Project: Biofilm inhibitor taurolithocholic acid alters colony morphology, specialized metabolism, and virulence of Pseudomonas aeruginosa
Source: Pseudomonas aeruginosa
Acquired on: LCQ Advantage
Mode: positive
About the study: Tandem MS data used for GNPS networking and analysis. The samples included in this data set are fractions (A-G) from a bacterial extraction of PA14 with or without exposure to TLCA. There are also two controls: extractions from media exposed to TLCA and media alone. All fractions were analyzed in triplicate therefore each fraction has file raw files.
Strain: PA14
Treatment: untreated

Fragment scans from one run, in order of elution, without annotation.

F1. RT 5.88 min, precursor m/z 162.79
162.86,1.00
106.61,0.95
116.62,0.25
118.81,0.24
88.75,0.18
104.81,0.16
130.94,0.15
148.57,0.12
134.76,0.11
149.38,0.10
120.74,0.08
128.60,0.07
144.54,0.07
152.42,0.05
136.43,0.03
133.69,0.03
89.39,0.03

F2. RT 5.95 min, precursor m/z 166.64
152.36,1.00
148.80,0.96
133.73,0.30
119.79,0.30
104.90,0.26
166.67,0.23
108.71,0.19
140.69,0.16
121.10,0.07
124.68,0.07
96.99,0.07
134.59,0.06
131.85,0.05
138.46,0.04

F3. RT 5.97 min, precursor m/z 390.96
148.82,1.00
278.74,0.81
244.75,0.51
211.95,0.34
166.36,0.28
251.74,0.24
242.54,0.20
365.85,0.20
358.62,0.17
328.67,0.17
259.65,0.13
260.87,0.11
372.46,0.05
243.88,0.05
361.34,0.05

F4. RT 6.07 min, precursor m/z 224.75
177.32,1.00
187.71,0.37
192.71,0.33
224.80,0.30
177.94,0.27
122.84,0.23
206.71,0.21
209.96,0.20
162.83,0.20
210.58,0.20
185.87,0.18
207.56,0.14
178.71,0.11
196.45,0.10
214.49,0.06
164.88,0.06
189.35,0.05

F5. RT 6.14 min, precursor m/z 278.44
148.68,1.00
204.42,0.94
263.41,0.35
264.51,0.12
249.90,0.11
270.39,0.10
160.96,0.09
201.17,0.07
149.40,0.07
259.35,0.07
202.84,0.04

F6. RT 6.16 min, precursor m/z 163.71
149.53,1.00
131.75,0.59
117.00,0.55
106.73,0.50
133.64,0.32
88.59,0.30
148.62,0.30
104.76,0.16
119.62,0.16
117.75,0.14
130.60,0.13
118.57,0.12
106.03,0.11
107.75,0.11
134.88,0.09
153.62,0.07
56.73,0.07
136.54,0.06
163.80,0.05
162.07,0.04

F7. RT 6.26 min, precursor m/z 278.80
204.38,1.00
148.85,0.96
166.38,0.23
203.62,0.13
216.52,0.06
222.65,0.05
246.03,0.04
264.35,0.03
146.91,0.03

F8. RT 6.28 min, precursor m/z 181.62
162.83,1.00
163.66,0.70
122.75,0.55
135.73,0.35
148.71,0.34
149.65,0.34
104.96,0.25
181.94,0.24
133.18,0.15
166.28,0.13
70.66,0.11
117.77,0.11
167.30,0.10
178.77,0.07
94.07,0.03
82.64,0.03
139.10,0.03

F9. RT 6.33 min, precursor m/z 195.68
163.61,1.00
181.37,0.58
180.54,0.25
162.54,0.13
178.51,0.11
179.67,0.10
195.99,0.09
150.83,0.08
158.91,0.07
177.61,0.07
176.79,0.05
138.83,0.05
106.70,0.03
135.57,0.02

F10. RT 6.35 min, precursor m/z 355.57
285.81,1.00
337.22,0.36
315.90,0.36
353.13,0.33
332.39,0.30
327.03,0.23
338.07,0.20
310.50,0.17
284.99,0.15
288.33,0.10

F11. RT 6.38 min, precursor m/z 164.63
149.73,1.00
132.67,0.64
133.60,0.54
150.60,0.45
104.68,0.43
146.60,0.35
120.28,0.34
131.98,0.33
89.68,0.27
145.19,0.16
148.00,0.15
102.82,0.14
136.79,0.13
94.69,0.11
106.74,0.10
134.96,0.09
129.83,0.07
100.60,0.06
122.77,0.06
105.45,0.06
136.06,0.05

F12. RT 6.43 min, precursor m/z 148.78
116.61,1.00
134.45,0.50
148.85,0.41
92.94,0.12
120.84,0.10
130.95,0.10
84.25,0.06
53.26,0.05
72.78,0.04
115.29,0.04
60.05,0.04

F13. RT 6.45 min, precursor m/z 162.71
118.65,1.00
106.55,0.67
162.72,0.56
144.80,0.44
130.55,0.41
134.91,0.35
100.59,0.21
104.80,0.17
148.54,0.11
131.57,0.09
129.79,0.09
82.50,0.06
102.15,0.05
116.59,0.05
133.35,0.05
85.85,0.04

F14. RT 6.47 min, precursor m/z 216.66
198.90,1.00
146.77,0.48
178.96,0.41
110.69,0.28
198.05,0.26
196.53,0.24
136.57,0.20
184.41,0.19
159.53,0.18
172.42,0.14
199.74,0.12
174.76,0.11
143.03,0.07
150.67,0.07
128.74,0.05
204.21,0.04

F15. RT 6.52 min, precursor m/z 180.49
162.81,1.00
104.62,0.24
122.78,0.19
148.87,0.16
56.47,0.13
106.75,0.09
165.71,0.08
149.69,0.08
152.91,0.06
175.26,0.05
110.60,0.05
120.72,0.05
133.48,0.04
82.86,0.03
123.98,0.03
166.43,0.02

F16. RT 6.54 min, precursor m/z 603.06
406.99,1.00
603.07,0.80
243.93,0.24
503.89,0.18
359.91,0.13
260.73,0.12
456.97,0.11
586.12,0.09
372.62,0.08
513.67,0.04
429.00,0.04
585.20,0.03
226.86,0.03
559.18,0.02

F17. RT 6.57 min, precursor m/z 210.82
148.82,1.00
210.87,0.30
192.69,0.17
196.42,0.17
195.08,0.17
136.94,0.08
182.83,0.08
153.10,0.07
104.81,0.06
164.82,0.06
166.80,0.04
181.17,0.03

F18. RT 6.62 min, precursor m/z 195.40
162.63,1.00
180.36,0.99
179.72,0.55
181.59,0.49
88.91,0.20
150.75,0.17
159.00,0.12
163.66,0.10
176.81,0.10
138.78,0.09
112.06,0.05
195.39,0.04
167.05,0.04
177.47,0.04
161.74,0.03
132.69,0.03

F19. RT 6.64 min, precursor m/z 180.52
162.84,1.00
166.45,0.35
180.45,0.24
152.38,0.22
148.59,0.22
104.82,0.18
164.57,0.14
165.47,0.13
149.73,0.13
110.89,0.13
135.08,0.13
138.76,0.12
122.77,0.11
137.65,0.11
150.66,0.09
161.30,0.05
140.05,0.04

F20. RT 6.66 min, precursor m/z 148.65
116.62,1.00
134.47,0.55
148.79,0.47
138.53,0.26
132.68,0.19
130.29,0.17
86.42,0.17
133.66,0.15
120.61,0.15
106.77,0.11
72.78,0.08
101.97,0.05
128.44,0.03
104.86,0.03
115.00,0.02

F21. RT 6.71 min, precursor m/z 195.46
162.66,1.00
181.33,0.59
163.66,0.39
180.02,0.31
148.35,0.13
132.49,0.12
166.69,0.11
192.89,0.08
176.78,0.07
70.72,0.05
161.47,0.05
155.23,0.03

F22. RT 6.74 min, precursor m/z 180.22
162.70,1.00
148.30,0.50
165.44,0.18
117.93,0.18
179.90,0.11
120.89,0.09
150.34,0.06
105.83,0.06
163.40,0.05
122.74,0.04
134.70,0.02

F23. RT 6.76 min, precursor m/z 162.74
106.68,1.00
163.05,0.63
148.33,0.52
88.55,0.37
134.59,0.34
118.69,0.30
144.95,0.30
149.65,0.29
116.46,0.27
104.82,0.18
54.55,0.17
130.83,0.17
131.63,0.16
162.41,0.14
143.79,0.04
132.76,0.04
120.93,0.02

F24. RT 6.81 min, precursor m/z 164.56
149.56,1.00
150.49,0.98
132.65,0.73
133.55,0.54
131.68,0.42
145.73,0.20
104.89,0.19
162.95,0.18
112.07,0.17
117.64,0.17
136.53,0.15
146.55,0.10
69.72,0.10
107.84,0.08
148.49,0.07
89.53,0.07
135.72,0.06
80.90,0.05

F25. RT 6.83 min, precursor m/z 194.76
179.54,1.00
161.61,0.43
162.73,0.37
176.38,0.15
132.76,0.11
180.57,0.11
194.38,0.08
177.61,0.05
165.90,0.04
148.75,0.03
150.42,0.03
157.26,0.03
96.74,0.03
166.93,0.03
94.94,0.02
88.01,0.02
160.96,0.02

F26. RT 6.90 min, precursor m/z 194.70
179.55,1.00
161.50,0.82
180.55,0.34
195.00,0.24
162.72,0.19
176.40,0.08
69.80,0.08
150.93,0.07
177.64,0.07
131.51,0.05
167.27,0.05
151.98,0.04
125.14,0.04
165.59,0.03
94.67,0.03
164.45,0.03

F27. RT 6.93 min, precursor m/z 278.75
204.48,1.00
148.93,0.84
276.30,0.14
278.39,0.08
231.46,0.08
222.95,0.07
166.71,0.05
214.37,0.05
250.70,0.05
259.22,0.04
203.36,0.04
94.68,0.04
202.15,0.04
245.92,0.04
190.83,0.04
186.98,0.03
249.34,0.03
131.84,0.03
85.64,0.02
147.92,0.02

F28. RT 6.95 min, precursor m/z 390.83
278.75,1.00
148.76,0.60
166.42,0.44
260.52,0.28
190.19,0.20
278.01,0.18
322.56,0.13
245.00,0.11
112.03,0.11
371.78,0.03

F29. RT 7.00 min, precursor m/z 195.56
162.62,1.00
163.66,0.85
181.51,0.50
176.65,0.22
132.70,0.13
180.35,0.12
195.90,0.11
193.73,0.09
166.88,0.08
88.83,0.06
135.68,0.06
179.48,0.05
66.44,0.04
167.76,0.04
81.10,0.03

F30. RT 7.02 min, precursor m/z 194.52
179.56,1.00
161.58,0.45
176.85,0.12
150.51,0.11
163.72,0.02
178.84,0.02

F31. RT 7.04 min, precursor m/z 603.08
406.89,1.00
602.96,0.88
260.83,0.34
457.03,0.34
359.73,0.25
243.58,0.13
586.18,0.08
325.49,0.04
548.89,0.03

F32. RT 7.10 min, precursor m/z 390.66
148.89,1.00
166.68,0.48
278.63,0.32
165.91,0.07
297.62,0.05
179.84,0.04
243.78,0.03
147.20,0.02

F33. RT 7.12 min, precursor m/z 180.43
162.73,1.00
148.74,0.08
104.93,0.08
166.64,0.07
133.56,0.07
123.01,0.05
138.62,0.05
135.83,0.04
59.67,0.04
72.70,0.03

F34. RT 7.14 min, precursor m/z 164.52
149.54,1.00
150.53,0.82
132.65,0.81
131.71,0.41
146.64,0.29
164.70,0.25
119.57,0.21
104.77,0.15
85.40,0.11
133.58,0.10
116.47,0.09
120.79,0.04

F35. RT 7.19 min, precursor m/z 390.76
148.96,1.00
166.68,0.52
278.67,0.48
346.39,0.13
260.49,0.13
390.67,0.12
344.85,0.11
379.58,0.07
250.98,0.07
375.60,0.07
244.85,0.06
237.20,0.06
108.92,0.05
359.94,0.05
327.70,0.04
177.65,0.03

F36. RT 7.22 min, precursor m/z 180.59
162.74,1.00
165.52,0.22
148.96,0.22
104.77,0.18
117.93,0.15
151.84,0.14
180.87,0.14
120.46,0.10
122.63,0.07
166.57,0.06
145.62,0.04
147.96,0.03

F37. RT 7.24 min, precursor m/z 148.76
116.52,1.00
148.85,0.41
134.51,0.31
120.71,0.16
130.46,0.11
133.89,0.08
104.98,0.07
129.44,0.05
140.55,0.04
138.61,0.03
139.72,0.03

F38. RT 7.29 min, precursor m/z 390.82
148.86,1.00
278.65,0.89
166.60,0.53
260.27,0.13
258.75,0.07
112.73,0.05
180.83,0.04
277.36,0.02
161.24,0.02

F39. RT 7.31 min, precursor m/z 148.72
148.86,1.00
116.52,0.94
120.99,0.30
134.46,0.30
130.84,0.12
104.54,0.12
101.54,0.11
84.70,0.10
129.67,0.10
102.44,0.05
137.85,0.04
133.22,0.03

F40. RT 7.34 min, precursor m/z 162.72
106.67,1.00
162.81,0.67
148.49,0.48
118.77,0.36
101.72,0.34
130.63,0.32
147.87,0.27
100.71,0.24
88.75,0.14
134.81,0.11
81.02,0.10
129.63,0.07
120.85,0.06
116.22,0.06
144.83,0.05
116.97,0.05
105.04,0.03
